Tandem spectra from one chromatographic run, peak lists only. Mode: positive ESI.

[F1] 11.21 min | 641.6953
<Mz>101.1014 102.0732 147.1027 203.0337 280.0864 314.2114 345.2148 373.2463 407.2405 447.3120 461.3204 467.8227 476.8027 482.3245 540.3767 548.8668 552.9731 567.1103 570.3868 583.4266 621.9250 641.6971</Mz>
<rel>91 88 85 113 91 80 138 131 118 83 86 127 85 88 112 134 120 81 103 131 100 999</rel>

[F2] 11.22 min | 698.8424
<Mz>117.0949 157.1094 175.1384 186.1301 331.2210 342.2284 351.2326 371.2499 380.2599 389.2604 409.2822 438.3001 438.7976 447.3065 467.3202 467.8261 496.3448 496.8476 505.3468 525.3658 563.3918 679.4847</Mz>
<rel>389 377 463 721 319 439 687 364 627 566 632 751 307 590 999 327 491 293 727 558 325 498</rel>

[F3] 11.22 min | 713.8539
<Mz>117.0908 373.2439 375.2411 380.2556 389.2607 402.2647 433.2952 438.2973 447.3166 467.3256 489.3410 496.3445 518.8658 547.3785 547.8796 554.3885 563.3897 710.9940 711.2418 711.4933 711.7467 711.8284</Mz>
<rel>517 718 927 938 646 482 646 513 634 984 612 562 467 695 559 490 517 999 657 866 600 574</rel>

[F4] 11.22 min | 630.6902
<Mz>84.9237 143.1060 158.9691 163.0022 164.0140 193.0109 220.7989 229.1447 239.1063 344.2661 354.2339 359.2466 386.2632 395.9622 438.8008 460.3132 517.3770 534.7258 584.5604 599.3852 628.7790 630.6845</Mz>
<rel>97 106 109 148 105 165 102 102 97 111 102 108 103 103 109 105 97 96 106 102 171 999</rel>

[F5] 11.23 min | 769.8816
<Mz>158.9666 186.1303 379.2486 380.2610 388.2570 389.2621 405.2642 417.2723 447.3055 467.8208 475.3188 504.3415 505.3506 591.4128 706.1708 706.5032 720.8497 721.1782 721.5170 721.8578 722.1946 769.8824</Mz>
<rel>17 14 18 15 18 19 14 22 15 20 23 18 20 16 33 16 52 58 59 43 14 999</rel>

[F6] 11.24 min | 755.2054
<Mz>351.2304 389.2673 395.2599 409.2831 453.3039 467.3261 482.3295 482.8304 496.3427 511.3445 525.8683 593.4000 621.4365 706.1714 706.5038 706.8405 707.1765 707.5021 707.8483 708.4076 735.8508 755.2060</Mz>
<rel>22 20 32 17 20 19 17 21 24 23 21 17 17 136 158 176 63 23 21 16 21 999</rel>

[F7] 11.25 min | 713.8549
<Mz>344.2212 371.2471 373.2468 402.2708 431.2977 431.8040 438.2993 447.2949 460.8118 467.3188 496.3476 518.8683 525.3669 678.4735 678.9699 699.9796 711.2440 711.4904 711.7417 711.8280 711.9837 712.1558</Mz>
<rel>478 521 331 638 490 411 640 432 450 408 751 346 359 319 362 441 549 999 435 619 579 539</rel>

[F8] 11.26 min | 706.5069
<Mz>175.1380 313.2088 331.2201 342.2289 380.2555 389.2638 409.2796 409.7793 438.3023 438.8040 447.3068 467.3225 496.3437 496.8458 505.3498 525.3652 545.3822 554.3922 563.3964 621.4394 679.4810 706.5066</Mz>
<rel>9 8 6 7 14 14 14 7 17 12 18 14 13 12 13 7 8 9 12 12 13 999</rel>

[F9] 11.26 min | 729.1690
<Mz>706.1708 706.5040 706.8411 707.0211 707.1713 707.5126 707.8302 725.5195 725.8439 726.1679 726.2562</Mz>
<rel>685 999 712 41 335 180 80 89 49 99 41</rel>

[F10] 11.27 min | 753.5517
<Mz>117.0950 172.1122 313.2043 361.2349 395.2678 409.7805 424.2862 438.3065 467.3226 482.3295 496.8450 511.8466 569.3947 679.4845 705.9672 706.1710 706.5060 706.8419 707.1719 707.5089 710.9919 750.2015</Mz>
<rel>56 53 67 55 59 59 80 109 56 67 75 63 62 61 64 742 999 583 191 184 55 59</rel>

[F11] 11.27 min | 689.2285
<Mz>108.0905 117.0956 173.1219 213.0212 231.1625 233.1790 389.2610 436.9457 476.8030 505.3398 540.3724 563.3922 585.3878 585.4262 597.3597 654.9686 667.2721 686.8234 687.1542 687.2842 687.4924 689.2245</Mz>
<rel>187 204 112 134 175 116 128 110 118 111 168 136 119 104 106 101 110 533 740 108 714 999</rel>

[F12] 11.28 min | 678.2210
<Mz>117.0989 133.0891 363.2331 410.2646 411.9401 417.2658 418.2586 483.3411 490.0073 563.3909 576.3848 577.3779 584.4048 606.4232 627.4242 642.0087 642.2096 650.4534 671.4588 674.0318 674.7170 678.2183</Mz>
<rel>68 87 69 155 71 70 81 105 94 75 72 82 71 110 70 67 93 84 68 71 118 999</rel>

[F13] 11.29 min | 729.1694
<Mz>335.2156 389.2574 409.2772 427.2043 505.3538 689.2174 689.7233 703.7667 706.1687 706.5073 706.5917 706.8400 707.1772 707.5143 707.8438 708.1498 711.5110 725.5158 725.8498 726.1888 726.5088 726.8635</Mz>
<rel>57 46 74 48 41 52 46 41 692 999 70 709 365 185 75 60 41 124 142 215 107 67</rel>

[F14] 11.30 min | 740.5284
<Mz>108.0925 175.1374 372.3141 375.2559 379.2431 380.2558 430.2766 438.3111 489.3304 496.3431 509.8037 700.2379 716.4809 720.8454 721.1817 721.5131 721.8315 721.8741 736.7636 737.0005 737.2570 740.5290</Mz>
<rel>25 29 29 31 34 25 32 33 36 28 26 41 25 83 78 42 28 30 39 37 39 999</rel>

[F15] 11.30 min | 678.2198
<Mz>133.0916 189.0190 373.2402 416.9382 417.2791 421.9339 431.2875 437.2989 460.3220 492.6688 504.3321 562.8859 577.8795 599.6726 642.4669 663.4772 664.2198 666.9998 674.7306 675.7081 676.7040 678.2216</Mz>
<rel>70 86 127 71 191 75 71 71 71 79 94 73 73 78 76 119 76 74 76 76 81 999</rel>

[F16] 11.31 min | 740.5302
<Mz>137.1132 306.7057 314.2166 373.7548 380.2505 380.7528 389.2622 431.2939 434.2923 467.3270 496.3395 525.3644 583.9034 666.4672 679.4879 703.0247 720.8471 720.8555 721.1818 723.5179 737.0117 740.5315</Mz>
<rel>23 22 30 29 29 27 42 27 24 28 33 23 24 33 33 23 42 39 63 23 34 999</rel>

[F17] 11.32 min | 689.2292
<Mz>115.0800 117.0966 189.1122 201.1153 233.1940 331.2220 361.9050 363.8857 371.2496 388.9138 447.3056 504.9903 549.3573 550.3875 563.3959 662.7823 679.4792 680.4971 686.8192 687.1608 687.4800 689.2327</Mz>
<rel>145 109 74 74 71 107 79 73 117 72 146 73 77 81 90 81 108 113 226 350 266 999</rel>

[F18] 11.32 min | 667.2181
<Mz>90.9773 108.0886 163.0077 175.1317 352.2357 353.7036 396.2758 417.2709 418.2594 474.6577 488.3988 490.8578 511.3366 513.6814 526.3604 531.3718 563.3966 569.3768 609.4204 621.4193 663.7100 667.2134</Mz>
<rel>123 105 111 131 137 107 108 131 104 115 108 103 138 109 100 111 109 104 142 99 198 999</rel>

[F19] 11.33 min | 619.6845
<Mz>99.9993 137.1085 259.0256 290.9457 291.2287 328.2102 329.9702 335.2309 351.9657 353.9429 393.9937 415.9897 430.2939 475.8146 476.0103 478.0046 540.0210 558.0496 577.3805 583.9178 602.6423 619.6823</Mz>
<rel>241 274 310 297 254 241 409 267 270 224 867 270 234 241 597 514 999 396 241 228 313 950</rel>

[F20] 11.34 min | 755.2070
<Mz>117.0972 186.1264 215.1514 361.2375 366.2463 380.2492 395.2623 438.2983 467.3167 511.3478 511.8597 525.3620 554.4008 598.4122 706.1764 706.5026 706.8384 707.1774 707.5090 714.4881 725.4969 755.2066</Mz>
<rel>13 13 15 13 14 17 18 28 24 20 23 15 16 13 38 51 54 39 30 14 13 999</rel>

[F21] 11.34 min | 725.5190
<Mz>293.6897 351.2346 371.2542 380.7651 409.2809 496.3498 496.8513 525.8686 563.3917 679.4899 680.4793 689.4783 706.1710 706.5060 706.8409 707.1674 712.5339 721.2206 721.5139 721.8461 723.5245 725.5214</Mz>
<rel>51 97 67 47 97 58 47 57 46 46 46 68 455 468 187 196 49 63 55 148 84 999</rel>

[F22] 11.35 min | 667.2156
<Mz>101.1036 151.0863 161.0263 352.8964 371.2621 408.2812 432.2632 478.6505 482.3589 562.3918 562.8806 577.3788 635.4529 642.4479 642.6697 643.9908 653.1901 658.8471 663.7959 663.9649 665.1488 667.2159</Mz>
<rel>58 56 62 55 54 56 75 60 57 70 59 54 73 102 63 51 54 54 50 51 76 999</rel>

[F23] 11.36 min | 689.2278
<Mz>108.0865 129.9510 205.1528 206.1449 300.1710 349.2088 360.2202 459.3157 483.8490 489.3438 496.8440 518.4323 542.8598 655.2902 656.6955 669.1540 670.0491 685.9457 686.8321 687.1597 687.5016 689.2313</Mz>
<rel>130 133 131 133 151 140 128 128 133 167 213 131 138 130 170 147 130 140 493 408 316 999</rel>

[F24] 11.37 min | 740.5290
<Mz>380.2566 402.2688 409.2789 433.2835 438.8082 467.3213 489.3431 496.8421 505.3537 518.3562 525.3602 547.3779 547.8729 563.3862 671.4651 720.8669 721.5202 725.7498 736.7601 737.2684 737.5251 740.5297</Mz>
<rel>18 14 21 19 13 29 18 17 16 21 15 31 15 14 19 13 12 14 19 23 19 999</rel>

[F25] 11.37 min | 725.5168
<Mz>117.0934 351.2321 380.2567 389.2632 409.2781 438.3003 467.3212 496.3505 554.8903 563.3890 679.4782 688.9601 689.2278 706.1720 706.5032 706.8362 707.1806 721.8459 722.1786 722.5083 724.0120 725.5185</Mz>
<rel>38 29 34 35 32 35 29 30 35 41 33 33 29 107 134 67 39 30 44 44 37 999</rel>

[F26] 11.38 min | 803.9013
<Mz>348.2058 359.2391 388.7561 409.2719 438.3013 446.3078 460.3474 496.8784 497.3348 533.8483 534.8547 704.9747 706.1796 740.1957 741.5089 754.8699 755.1987 755.5369 755.8714 756.2059 758.8017 803.9021</Mz>
<rel>39 38 39 48 36 54 46 38 48 43 36 37 61 70 41 62 162 154 101 59 43 999</rel>

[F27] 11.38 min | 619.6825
<Mz>74.0100 151.0965 169.0111 300.2875 308.9562 319.1821 331.9984 353.8935 380.2542 392.2722 415.9888 432.7957 435.2973 468.3024 474.8514 478.0072 479.0759 540.0229 558.0325 558.7852 617.4495 619.6832</Mz>
<rel>127 145 122 117 137 130 120 118 127 128 155 122 123 122 117 190 120 599 135 123 118 999</rel>

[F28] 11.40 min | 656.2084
<Mz>179.1237 238.1481 317.0934 323.1937 392.9337 395.7683 402.2672 411.2662 451.3086 461.3032 489.3309 491.3235 540.3581 541.3660 569.8853 573.9336 589.9124 592.4017 620.6844 642.4615 653.1896 656.2064</Mz>
<rel>52 47 48 51 49 51 49 53 61 120 80 60 52 49 55 61 49 61 51 49 48 999</rel>

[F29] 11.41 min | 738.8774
<Mz>117.0942 243.1626 273.1964 373.7512 380.2589 380.7572 389.2626 431.2920 431.8000 438.2976 447.3015 460.8105 467.3243 489.3383 496.3476 547.3839 679.4721 735.5330 736.5060 736.7606 737.0037 737.2585</Mz>
<rel>522 433 522 535 481 387 448 503 382 510 876 411 648 660 660 530 416 372 419 426 999 474</rel>

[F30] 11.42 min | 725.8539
<Mz>117.0951 175.1382 186.1278 313.2044 380.7593 389.2597 409.2765 438.3018 438.8021 447.3004 467.3208 496.3438 496.8471 505.3494 525.3674 563.3992 621.4346 661.4707 706.1619 706.5045 707.1920 725.8538</Mz>
<rel>16 16 13 17 13 23 24 31 18 13 30 14 14 13 15 22 18 14 31 19 14 999</rel>

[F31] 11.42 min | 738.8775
<Mz>117.0926 157.1244 375.2451 380.7531 389.2637 402.2749 409.2802 431.2914 433.2853 438.3059 438.7981 447.3073 460.3126 467.3297 489.8362 497.3448 505.3566 518.8590 563.3957 679.4901 736.5098 737.2610</Mz>
<rel>649 593 544 513 750 999 630 627 532 775 538 565 768 538 544 689 728 928 535 627 713 550</rel>

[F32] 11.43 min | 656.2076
<Mz>151.0836 238.1512 269.1038 315.2014 316.2091 389.2580 402.2692 402.2971 405.2617 424.2710 439.3007 446.7825 449.3000 475.3188 482.3274 511.3502 528.1815 627.9518 636.9861 637.6837 642.9305 656.2061</Mz>
<rel>89 81 82 109 103 120 118 94 93 79 87 83 86 115 101 135 84 81 81 106 87 999</rel>

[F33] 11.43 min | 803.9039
<Mz>207.1275 359.2315 393.2532 438.2921 439.2924 449.2904 468.3165 497.8373 507.3309 526.3550 563.3892 725.5112 725.8730 737.5181 740.5229 750.9037 754.8506 755.2044 755.5347 755.8751 761.5477 803.9029</Mz>
<rel>33 29 45 29 31 40 29 52 32 39 30 44 65 31 33 30 43 79 77 46 32 999</rel>

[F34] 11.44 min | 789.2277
<Mz>117.0938 165.1080 281.1955 371.2612 402.2671 409.2833 446.8035 447.3019 489.3357 561.3618 562.3764 647.4448 678.0219 705.4837 708.0025 740.1974 740.5240 740.8647 741.2035 741.5254 783.5612 789.2291</Mz>
<rel>54 33 47 32 52 40 57 37 44 34 44 33 32 36 33 108 223 214 117 44 42 999</rel>

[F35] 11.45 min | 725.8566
<Mz>157.1106 313.2064 331.2174 380.2596 389.2686 409.2820 409.7803 438.3009 438.8071 447.3120 467.3209 467.8264 496.3462 496.8501 505.3524 554.3914 563.3931 621.4421 679.4847 680.4868 724.3414 725.8582</Mz>
<rel>13 10 11 12 20 27 13 12 13 14 22 13 21 12 19 10 15 16 17 14 10 999</rel>

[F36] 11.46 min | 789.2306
<Mz>117.0950 359.7267 388.7589 389.2630 409.2703 417.2832 438.8025 475.3191 505.3406 547.3811 591.4186 591.9174 604.4258 634.4471 649.4411 725.8535 737.5375 740.1942 740.5316 740.8644 741.2039 789.2319</Mz>
<rel>27 32 24 23 26 49 25 33 25 31 25 26 24 24 32 60 28 87 115 102 61 999</rel>

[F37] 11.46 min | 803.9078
<Mz>99.0849 157.1078 293.3531 350.2244 380.7557 381.7418 410.2663 438.3283 447.3083 468.8291 489.8441 505.3544 526.3636 613.9301 699.3566 725.5225 725.8566 726.2050 740.5297 755.2031 755.8780 803.9047</Mz>
<rel>47 65 38 44 53 36 83 35 37 41 35 36 40 44 36 65 47 47 56 54 63 999</rel>

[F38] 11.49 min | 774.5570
<Mz>172.1147 297.1523 505.3507 511.3400 709.5047 720.8019 725.5250 725.8533 726.0079 726.1927 726.5270 726.6287 726.8596 727.1868 737.5453 754.8727 754.9123 755.5374 755.6280 755.8922 764.4464 774.5577</Mz>
<rel>87 47 105 65 62 52 242 643 65 352 258 69 191 52 53 52 48 63 47 48 61 999</rel>

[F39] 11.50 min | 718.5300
<Mz>117.0953 175.1408 233.1858 331.2210 371.7504 380.2621 380.7632 381.2720 389.2626 409.2857 409.7853 438.3017 447.3135 458.3190 467.3276 467.8303 496.3461 496.8492 525.3661 525.8677 583.4174 583.9133</Mz>
<rel>561 346 302 367 410 643 530 310 534 649 400 999 689 304 385 322 507 314 448 534 582 369</rel>

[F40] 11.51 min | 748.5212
<Mz>157.1183 706.8592 714.9987 725.1453 725.4260 725.5221 725.8602 726.0009 726.1143 726.1924 726.5261 726.5953 726.8544 732.7974 743.3507 744.8365 744.8807 745.2026 745.5245 745.8698 746.2035 746.5174</Mz>
<rel>66 65 105 61 63 847 999 66 73 891 522 68 118 64 62 70 67 120 82 66 73 81</rel>

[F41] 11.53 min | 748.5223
<Mz>373.2421 467.3335 471.3296 489.3379 683.9258 714.7543 719.4962 723.5599 725.2210 725.5251 725.7469 725.8604 726.1954 726.3643 726.5319 726.7233 726.8640 727.5205 731.1150 744.8624 745.5359 746.5230</Mz>
<rel>50 58 56 43 42 58 43 53 70 999 44 662 669 52 289 65 134 62 58 83 64 47</rel>

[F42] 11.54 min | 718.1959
<Mz>117.0967 186.1311 233.1839 322.2190 380.2588 389.2642 400.2736 409.2825 409.7819 410.2777 438.3060 438.8024 447.3095 467.3246 467.8271 496.3444 525.3740 525.8738 563.3998 583.4236 612.4313 679.4839</Mz>
<rel>364 355 417 322 481 424 340 660 333 391 999 498 688 811 375 841 577 783 465 320 337 401</rel>

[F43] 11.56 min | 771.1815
<Mz>157.1275 175.1404 233.1803 380.2519 380.7625 402.2728 409.2730 438.3006 447.3088 453.8075 467.3214 725.5189 725.8554 726.1917 726.5209 726.5991 726.8638 727.1942 733.6791 737.5225 769.2950 769.5393</Mz>
<rel>62 92 69 75 74 72 74 199 71 65 65 999 988 658 418 70 248 98 63 68 66 63</rel>

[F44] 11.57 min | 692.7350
<Mz>166.0941 216.9881 238.1553 319.1919 340.1194 344.8655 352.2253 417.3175 419.2813 431.9501 432.2641 460.3172 461.8053 469.3101 490.3445 520.3362 533.3637 645.1985 685.3286 685.6556 689.4744 692.7360</Mz>
<rel>102 111 105 102 107 110 118 110 159 110 108 102 110 118 105 105 159 102 124 110 105 999</rel>

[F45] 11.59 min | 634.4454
<Mz>149.0309 158.9694 194.1400 226.9604 303.1992 345.2142 363.2108 387.2570 402.2687 409.2497 416.9510 451.8569 503.3346 505.3347 533.3348 539.3708 539.8584 562.3806 576.4077 591.9116 619.0178 634.4490</Mz>
<rel>121 183 140 167 129 178 133 126 133 119 129 121 116 126 114 116 129 117 126 114 128 999</rel>

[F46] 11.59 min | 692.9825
<Mz>177.1167 294.2180 297.2024 387.9184 394.2711 395.2724 425.2722 454.3070 455.9738 461.2786 465.3094 467.3056 520.3441 534.3427 557.8796 628.4113 639.4188 642.4629 664.4673 689.7569 690.8102 692.9826</Mz>
<rel>102 109 78 78 94 96 150 78 90 79 88 81 119 106 81 79 84 84 87 146 83 999</rel>

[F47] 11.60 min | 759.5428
<Mz>99.0849 166.1317 306.7195 375.2433 402.2658 431.2954 432.3013 433.2938 518.3607 525.3600 665.4546 706.8691 715.2441 722.0109 724.5279 725.5181 725.8477 740.5198 742.4795 753.5931 755.0728 759.5432</Mz>
<rel>40 48 41 46 77 80 40 44 61 52 40 41 65 41 38 38 45 107 42 51 41 999</rel>

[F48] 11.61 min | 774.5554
<Mz>87.0516 337.2228 361.2265 371.2587 379.2560 395.2557 409.2798 424.2853 424.7902 453.3020 467.3211 488.3335 540.8657 671.4896 725.5201 725.8544 726.1896 726.5230 726.8593 727.1978 773.0440 774.5563</Mz>
<rel>18 19 19 20 22 19 22 21 31 28 25 20 22 25 88 127 106 71 97 29 31 999</rel>

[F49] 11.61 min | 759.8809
<Mz>104.0818 179.1244 351.2359 373.7599 389.2660 460.3102 489.3340 518.3572 525.4865 538.3979 547.3807 554.3983 576.4084 663.4675 714.4519 724.5233 736.7660 737.5339 740.5276 755.2708 755.7025 759.8788</Mz>
<rel>34 29 33 26 28 38 51 29 33 26 28 38 28 26 28 26 27 31 40 35 30 999</rel>

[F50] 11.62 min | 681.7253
<Mz>313.2116 316.6947 343.2393 359.7314 387.9151 388.2634 417.2766 423.2921 424.2699 425.2781 433.7820 449.3088 460.3124 598.9299 628.4451 667.2081 672.1152 678.2161 678.2544 678.7420 678.9874 681.7289</Mz>
<rel>140 88 109 85 96 189 96 110 90 92 89 93 88 105 103 117 104 158 96 87 100 999</rel>

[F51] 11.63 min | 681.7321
<Mz>97.0772 184.9804 226.9577 277.2145 337.2269 343.2295 381.2612 410.2726 417.7757 425.2715 438.3193 483.3264 507.2787 526.8928 562.3851 584.4177 605.9438 678.0421 678.1436 678.4809 678.5165 681.7283</Mz>
<rel>102 79 110 86 90 184 83 103 107 127 84 95 80 86 92 82 89 107 116 92 109 999</rel>

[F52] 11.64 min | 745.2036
<Mz>273.7006 351.2455 409.2785 438.8059 467.3189 497.3738 506.4417 525.3651 525.8796 554.3923 554.8995 622.4138 703.7289 725.5253 725.8566 726.1915 726.5347 726.5471 730.1689 737.5373 741.8593 745.2068</Mz>
<rel>34 37 37 40 49 34 35 40 56 41 34 35 58 190 242 197 67 68 37 34 54 999</rel>

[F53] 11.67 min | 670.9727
<Mz>163.0022 166.1274 178.1233 388.2925 431.2987 439.2926 445.9959 447.3026 454.3105 493.7891 497.3442 548.3722 570.3904 596.4096 610.1057 664.9419 667.4277 667.4598 667.7397 668.4110 668.4478 670.9746</Mz>
<rel>182 116 114 116 198 237 121 220 124 124 116 114 124 119 135 237 293 192 196 148 142 999</rel>

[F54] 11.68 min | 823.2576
<Mz>115.0791 179.1170 199.1335 229.1584 320.0693 387.2590 419.2906 439.2821 453.8193 467.8325 569.9062 585.4376 691.3643 701.5002 726.2009 745.5309 759.5410 765.5101 774.2321 774.5584 774.8925 823.2551</Mz>
<rel>128 126 139 133 113 157 111 121 116 118 113 119 103 103 149 134 149 108 222 230 442 999</rel>

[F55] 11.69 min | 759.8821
<Mz>117.0936 157.1042 342.2249 373.2516 380.2550 402.2710 408.2703 409.7846 431.2917 433.2957 438.3013 447.3122 489.3361 496.3473 554.3826 607.4253 670.4720 712.0267 723.5131 724.0070 740.5433 759.8805</Mz>
<rel>20 17 19 21 24 15 17 17 42 18 15 18 17 15 27 16 16 16 20 17 17 999</rel>

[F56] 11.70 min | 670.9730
<Mz>101.1019 158.9682 177.1188 359.2409 366.2442 373.7519 403.2566 421.2991 446.2949 511.8523 551.3522 584.4144 602.2972 641.0498 647.3823 655.9589 665.8072 667.4223 667.7168 668.4289 669.3815 670.9736</Mz>
<rel>95 94 170 131 88 91 86 104 117 130 88 101 92 110 89 89 95 243 87 229 107 999</rel>

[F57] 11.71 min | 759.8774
<Mz>351.2372 375.2416 380.2705 409.2745 409.7866 431.2986 431.8018 447.3090 460.3189 467.3206 489.3335 496.3427 505.3544 525.3690 547.3718 554.4011 575.3976 576.8997 679.4789 740.5146 754.9048 759.8784</Mz>
<rel>17 18 18 15 19 26 29 28 18 16 23 23 18 25 21 17 18 18 17 16 31 999</rel>

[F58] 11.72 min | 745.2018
<Mz>117.0963 118.1007 186.1291 351.7393 380.2597 409.2809 409.7859 438.2989 438.8026 447.3070 467.3218 496.3445 496.8451 505.3440 525.3616 525.8662 554.8979 641.9720 725.8438 726.1904 737.5204 745.2028</Mz>
<rel>14 14 15 13 22 22 12 16 24 24 40 18 21 15 17 18 13 14 16 27 13 999</rel>

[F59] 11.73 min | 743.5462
<Mz>175.1386 273.1894 313.7131 380.2605 389.2614 409.2812 429.2956 438.3012 447.3133 467.3239 467.8232 496.3468 496.8399 525.3649 554.8851 583.4111 725.5057 737.5195 740.1806 740.2678 740.5258 740.8560</Mz>
<rel>464 405 368 443 579 999 476 802 665 482 416 418 418 373 363 533 537 418 514 368 640 471</rel>

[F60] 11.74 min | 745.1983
<Mz>186.1268 313.2045 389.2621 409.7724 429.2920 438.2984 438.8000 447.3038 448.3092 467.3222 467.8249 496.3437 505.3494 525.3663 554.3859 583.4151 583.9085 725.5083 725.8567 737.5209 739.5413 745.1990</Mz>
<rel>17 16 12 13 12 20 14 25 13 15 21 28 14 23 16 12 13 16 16 28 12 999</rel>

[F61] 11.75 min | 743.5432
<Mz>117.0950 186.1291 233.1804 409.2751 409.7754 438.2993 438.8074 447.3061 448.3115 467.3207 487.3312 496.3405 496.8442 525.3578 583.4178 737.5241 738.5291 740.2645 740.5243 740.8606 741.0172 741.2616</Mz>
<rel>586 635 402 774 472 966 589 999 480 470 513 690 681 576 529 410 480 505 777 429 456 486</rel>

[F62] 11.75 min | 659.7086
<Mz>89.0644 221.0111 308.1925 371.7531 408.2792 445.9496 447.2977 453.2911 459.1057 459.3193 460.7941 509.8426 518.3546 523.0252 569.8892 583.3914 609.3960 612.4294 645.1132 645.4493 657.8033 659.7103</Mz>
<rel>89 182 102 89 98 90 118 95 98 90 89 95 94 93 115 149 120 98 95 109 90 999</rel>

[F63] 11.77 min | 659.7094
<Mz>155.8203 191.1398 193.0133 221.0083 237.9145 289.0038 373.9299 387.2460 396.2621 403.2617 444.8087 481.8462 483.3200 518.3488 540.8610 555.3665 555.8835 557.1310 598.4084 612.9219 638.4255 659.7071</Mz>
<rel>101 108 102 127 108 110 111 104 104 108 118 107 104 139 108 127 110 107 138 107 148 999</rel>

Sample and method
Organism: Mus musculus
MS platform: maXis
This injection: treatment stage: Post-treatment; treatment: 3SL in drinking water; material: feces; method: C18 reverse phase, positive ESI LC-MS/MS; time: day after treatment: d13
MassIVE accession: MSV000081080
